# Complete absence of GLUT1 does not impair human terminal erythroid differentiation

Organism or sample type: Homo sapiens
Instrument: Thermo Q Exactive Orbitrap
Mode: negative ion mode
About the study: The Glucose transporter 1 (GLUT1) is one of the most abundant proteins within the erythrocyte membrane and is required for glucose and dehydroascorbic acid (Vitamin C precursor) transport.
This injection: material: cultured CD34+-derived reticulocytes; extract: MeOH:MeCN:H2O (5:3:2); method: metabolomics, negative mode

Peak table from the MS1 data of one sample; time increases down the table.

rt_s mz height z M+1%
15 174.930 1.6e3 - -
15 684.173 1.5e3 - -
16 150.888 1.2e4 - -
16 152.885 4.6e3 - -
16 104.926 1.5e3 - -
16 100.998 2.2e3 - -
16 463.113 2.1e3 - -
16 671.099 2.0e3 1 67
16 258.942 2.0e3 - -
16 304.964 1.7e3 - -
16 163.022 1.6e3 - -
16 346.056 1.5e3 - -
17 162.967 8.1e3 - -
17 195.810 3.1e3 - -
17 113.925 2.9e3 - -
17 197.807 2.6e3 - -
17 216.054 1.8e3 - -
17 151.888 1.8e3 - -
17 522.083 1.8e3 - -
17 190.887 1.8e3 - -
17 193.951 1.6e3 - -
17 235.962 1.5e3 - -
17 127.013 2.6e3 - -
17 231.021 2.0e3 - -
18 184.915 1.7e3 - -
18 236.878 1.6e3 - -
18 176.887 1.6e3 - -
18 160.953 3.4e4 - -
18 174.969 2.1e4 - -
18 204.943 2.0e4 - -
18 218.959 1.5e4 - -
18 190.928 1.4e4 - -
18 240.910 9.7e3 - -
18 212.915 7.9e3 - -
18 116.963 6.4e3 - -
18 196.920 2.1e3 - -
18 173.994 2.0e3 - -
18 202.948 1.6e3 - -
18 314.969 1.6e3 - -
18 240.903 1.6e3 - -
19 146.937 2.9e4 - -
19 102.947 8.0e3 - -
19 118.942 4.7e3 - -
19 208.930 3.2e3 - -
19 184.875 2.4e3 - -
19 140.984 1.8e3 - -
19 141.070 1.7e3 - -
19 351.203 1.7e3 - -
19 110.034 1.5e3 - -
20 130.050 1.7e3 - -
20 97.028 1.7e3 - -
20 194.914 2.8e3 - -
20 119.034 1.8e3 - -
20 136.908 1.7e3 - -
21 99.924 2.1e4 - -
21 134.972 7.9e3 - -
21 146.960 4.3e3 - -
21 118.942 3.9e3 - -
21 144.942 2.0e3 - -
21 163.039 1.9e3 - -
21 140.985 1.9e3 - -
21 305.197 1.9e3 - -
21 134.023 1.6e3 - -
21 179.935 1.5e3 - -
21 656.159 1.5e3 - -
21 102.955 1.1e4 - -
21 129.974 4.2e3 - -
21 157.011 2.8e3 - -
21 118.965 2.6e3 - -
21 116.070 2.1e3 - -
21 184.915 1.6e3 - -
22 114.933 1.6e4 - -
22 116.963 7.1e3 - -
22 116.919 5.3e3 - -
22 150.924 2.9e3 - -
22 160.841 2.3e3 - -
22 128.958 1.8e3 - -
22 178.858 1.7e3 - -
22 216.964 1.7e3 - -
22 104.926 1.5e3 - -
22 179.859 1.4e3 - -
22 188.948 3.0e3 - -
22 159.978 1.9e3 - -
22 230.874 1.8e3 - -
22 227.165 1.6e3 - -
23 152.903 1.7e3 - -
24 90.008 2.4e3 - -
24 180.957 1.5e3 - -
24 240.064 2.5e3 - -
24 212.907 1.6e3 - -
25 161.957 1.4e3 - -
25 212.849 2.0e3 - -
26 159.938 2.1e3 - -
26 127.039 1.9e3 - -
26 138.997 1.7e3 - -
26 84.989 2.1e4 - -
26 116.963 4.7e3 - -
26 162.838 2.2e3 - -
26 132.980 2.0e3 - -
26 747.137 1.6e3 - -
26 132.866 1.6e3 - -
26 196.894 1.5e3 - -
27 92.926 8.6e3 - -
27 144.922 5.5e3 - -
27 387.097 1.9e3 - -
27 90.947 2.2e3 - -
27 206.944 1.8e3 - -
27 142.875 1.6e3 - -
28 134.972 7.2e3 - -
28 130.982 5.2e3 - -
28 118.931 2.0e3 - -
28 144.958 1.6e3 - -
29 174.886 3.6e3 - -
29 113.987 1.7e3 - -
29 248.913 1.6e3 - -
29 162.967 7.3e3 - -
30 158.977 9.9e3 - -
30 111.007 6.0e3 - -
30 146.960 4.6e3 - -
30 364.026 6.8e4 - -
30 244.939 4.2e4 - -
30 373.981 3.1e4 - -
30 441.969 1.9e4 - -
30 695.051 1.2e4 - -
30 200.949 1.1e4 - -
30 216.853 1.0e4 - -
30 80.915 8.7e3 - -
30 174.955 8.1e3 - -
30 161.893 7.7e3 - -
30 158.892 7.4e3 - -
30 177.985 4.3e3 - -
31 284.041 6.6e4 1 12
31 641.131 5.1e4 1 29
31 326.060 1.9e4 - -
31 444.069 1.9e4 - -
31 358.018 1.4e4 - -
31 601.009 1.3e4 - -
31 629.985 1.3e4 - -
31 311.050 1.1e4 - -
31 158.125 1.1e4 - -
31 625.148 9.9e3 - -
31 388.038 6.0e3 - -
31 238.033 5.4e3 - -
31 130.094 3.8e3 - -
31 380.001 3.0e3 - -
31 286.068 6.8e4 1 17
31 172.060 6.6e4 1 11
31 87.007 5.6e4 - -
31 364.877 4.5e4 - -
31 226.996 4.1e4 - -
31 128.526 3.7e4 - -
31 482.961 2.8e4 - -
31 227.936 2.8e4 - -
31 438.082 2.5e4 - -
31 488.044 2.5e4 - -
31 660.058 2.5e4 - -
31 559.907 2.0e4 - -
31 294.993 1.9e4 - -
31 849.039 1.5e4 1 34
31 210.539 1.5e4 - -
31 682.040 1.3e4 - -
31 596.085 1.3e4 - -
31 137.531 1.3e4 - -
31 175.024 1.2e4 - -
31 827.058 1.1e4 - -
31 346.867 9.4e3 - -
31 594.004 8.8e3 - -
31 605.913 8.7e3 - -
31 158.938 8.1e3 - -
31 86.023 7.7e3 - -
31 396.993 7.5e3 - -
31 570.037 7.5e3 - -
31 376.099 7.2e3 - -
31 188.544 6.9e3 - -
31 318.871 6.0e3 - -
31 528.973 5.5e3 - -
31 645.014 4.5e3 - -
31 402.994 6.3e4 1 11
31 530.911 6.1e4 - -
31 183.946 5.0e4 - -
31 440.011 2.9e4 - -
31 633.126 2.3e4 - -
31 380.015 1.9e4 - -
31 184.954 1.8e4 - -
31 113.023 1.8e4 - -
31 117.018 1.7e4 - -
31 568.009 1.5e4 - -
31 534.071 1.4e4 - -
31 604.947 1.3e4 - -
31 688.046 1.3e4 - -
31 206.967 1.2e4 - -
31 552.893 1.1e4 - -
31 100.932 9.9e3 - -
31 528.037 8.0e3 - -
31 198.040 6.8e3 - -
31 514.038 6.7e3 - -
31 563.903 6.4e3 - -
31 447.136 6.4e3 - -
31 362.084 5.4e3 - -
31 375.981 4.6e3 - -
31 570.004 4.5e3 - -
31 154.050 3.8e3 - -
31 368.999 3.5e3 - -
32 402.045 5.6e4 1 11
32 246.940 4.8e4 - -
32 290.967 3.1e4 - -
32 387.035 2.6e4 - -
32 71.012 2.4e4 - -
32 306.066 1.7e4 - -
32 288.987 1.7e4 - -
32 743.071 1.7e4 - -
32 561.908 1.7e4 - -
32 196.884 1.7e4 - -
32 520.054 1.5e4 - -
32 199.019 1.2e4 - -
32 202.948 1.1e4 - -
32 306.960 1.1e4 - -
32 148.963 1.0e4 - -
32 309.506 1.0e4 - -
32 213.001 1.0e4 - -
32 136.963 9.5e3 - -
32 628.056 9.2e3 - -
32 294.940 7.5e3 - -
32 118.941 7.3e3 - -
32 323.028 7.1e3 - -
32 151.039 7.0e3 - -
32 72.007 6.8e3 - -
32 152.533 6.6e3 - -
32 160.938 6.1e3 - -
32 110.021 5.9e3 - -
32 184.946 5.8e3 - -
32 170.045 5.3e3 - -
32 432.933 5.2e3 - -
32 401.050 4.2e3 - -
32 320.872 4.1e3 - -
32 122.031 3.6e3 - -
32 90.932 3.2e3 - -
32 165.018 3.1e3 - -
32 709.113 5.5e4 1 25
32 302.533 4.7e4 2 29
32 372.984 3.7e4 - -
32 580.091 3.5e4 1 21
32 450.945 3.2e4 - -
32 388.944 2.8e4 - -
32 384.901 2.5e4 - -
32 408.108 2.3e4 - -
32 436.955 2.2e4 - -
32 771.948 2.2e4 - -
32 219.011 1.9e4 - -
32 248.934 1.8e4 - -
32 292.944 1.7e4 - -
32 603.955 1.5e4 - -
32 877.103 1.5e4 - -
32 280.450 1.5e4 - -
32 344.907 1.1e4 - -
32 415.024 9.2e3 - -
32 116.948 9.0e3 - -
32 540.976 8.8e3 - -
32 691.981 8.1e3 - -
32 293.044 7.1e3 - -
32 638.127 5.8e3 - -
32 142.050 5.0e3 - -
32 338.049 4.5e3 - -
32 185.117 4.4e3 - -
32 200.993 4.4e3 - -
33 216.909 1.9e4 - -
33 158.024 1.8e4 - -
33 310.969 1.1e4 - -
33 218.014 3.8e3 - -
33 344.916 1.9e4 - -
33 196.922 1.4e4 - -
33 377.012 1.3e4 - -
33 176.925 9.4e3 - -
33 282.916 4.2e4 - -
33 236.023 3.5e4 - -
33 210.028 3.1e4 - -
33 247.057 3.1e4 - -
33 152.985 1.9e4 - -
33 214.968 1.9e4 - -
33 103.038 1.8e4 - -
33 386.095 1.8e4 - -
33 398.015 1.8e4 - -
33 279.450 1.7e4 - -
33 387.000 1.2e4 - -
33 310.978 1.2e4 - -
33 447.958 7.9e3 - -
34 338.066 6.3e4 - -
34 216.918 4.0e4 - -
34 174.011 3.7e4 - -
34 460.179 3.1e4 - -
34 168.980 2.5e4 - -
34 445.015 2.0e4 - -
34 436.966 2.0e4 - -
34 521.982 1.9e4 - -
34 620.020 1.8e4 - -
34 97.958 1.4e4 - -
34 326.979 1.3e4 - -
34 303.083 1.0e4 - -
34 200.985 8.1e3 - -
34 138.969 8.0e3 - -
34 370.978 7.8e3 - -
34 742.068 5.9e4 - -
34 275.008 4.6e4 - -
34 149.008 3.1e4 - -
34 603.965 2.6e4 - -
34 292.914 2.6e4 - -
34 234.061 2.3e4 - -
34 384.911 2.1e4 - -
34 268.974 2.0e4 - -
34 192.893 1.3e4 - -
35 625.948 5.0e4 - -
35 318.094 4.6e4 - -
35 243.062 2.8e4 - -
35 145.013 1.6e4 - -
35 431.035 1.5e4 - -
35 840.043 1.3e4 - -
35 442.017 1.2e4 - -
35 390.900 6.7e4 - -
35 425.080 6.4e4 - -
35 585.077 6.0e4 - -
35 362.929 5.6e4 - -
35 476.958 3.0e4 - -
35 221.834 3.0e4 - -
35 199.000 2.7e4 - -
35 351.063 2.6e4 - -
35 99.044 2.3e4 - -
35 258.061 2.3e4 - -
35 282.962 2.3e4 - -
35 519.051 2.2e4 - -
35 360.970 1.9e4 - -
35 259.808 1.6e4 - -
35 326.988 1.6e4 - -
35 73.028 5.2e4 - -
35 387.117 4.5e4 - -
35 103.038 3.4e4 - -
35 445.053 3.2e4 - -
35 450.118 2.7e4 - -
35 201.801 2.5e4 - -
35 272.054 2.4e4 - -
35 391.094 2.2e4 - -
35 246.073 1.9e4 - -
35 167.996 1.8e4 - -
36 388.065 6.9e4 - -
36 343.091 5.9e4 - -
36 274.104 5.8e4 - -
36 266.004 5.4e4 - -
36 288.083 5.3e4 - -
36 260.088 5.2e4 - -
36 229.082 4.5e4 - -
36 527.970 4.5e4 - -
36 197.972 4.1e4 - -
36 155.864 3.8e4 - -
36 242.078 3.8e4 - -
36 248.979 3.7e4 - -
36 258.038 3.5e4 - -
36 304.115 3.1e4 - -
36 201.051 3.1e4 - -
36 174.860 3.0e4 - -
36 251.989 3.0e4 - -
36 233.077 2.7e4 - -
36 422.124 2.6e4 - -
36 277.032 2.6e4 - -
36 123.948 2.5e4 - -
36 154.013 2.5e4 - -
36 317.110 2.3e4 - -
36 206.869 2.3e4 - -
36 72.991 2.2e4 - -
36 138.979 2.1e4 - -
36 116.005 2.0e4 - -
36 180.858 1.9e4 - -
36 364.082 1.6e4 - -
36 207.080 1.5e4 - -
36 192.857 1.5e4 - -
36 163.060 6.0e4 - -
36 158.845 5.5e4 - -
36 318.076 5.3e4 - -
36 193.034 5.1e4 - -
36 236.077 4.8e4 - -
36 137.890 3.5e4 - -
36 190.071 3.2e4 - -
36 80.962 3.2e4 - -
36 192.888 3.2e4 - -
36 75.007 6.2e4 - -
36 168.027 6.2e4 - -
36 206.001 6.0e4 - -
36 124.990 5.3e4 - -
36 719.148 4.2e4 - -
37 214.048 4.2e4 - -
37 125.034 3.2e4 - -
37 163.990 4.8e4 - -
37 134.046 3.4e4 - -
37 193.064 6.7e4 - -
37 200.972 6.0e4 - -
37 631.059 5.9e4 - -
37 362.981 5.1e4 - -
37 254.944 4.9e4 - -
37 186.956 4.8e4 - -
37 350.041 4.5e4 - -
37 518.972 4.4e4 - -
37 129.974 4.2e4 - -
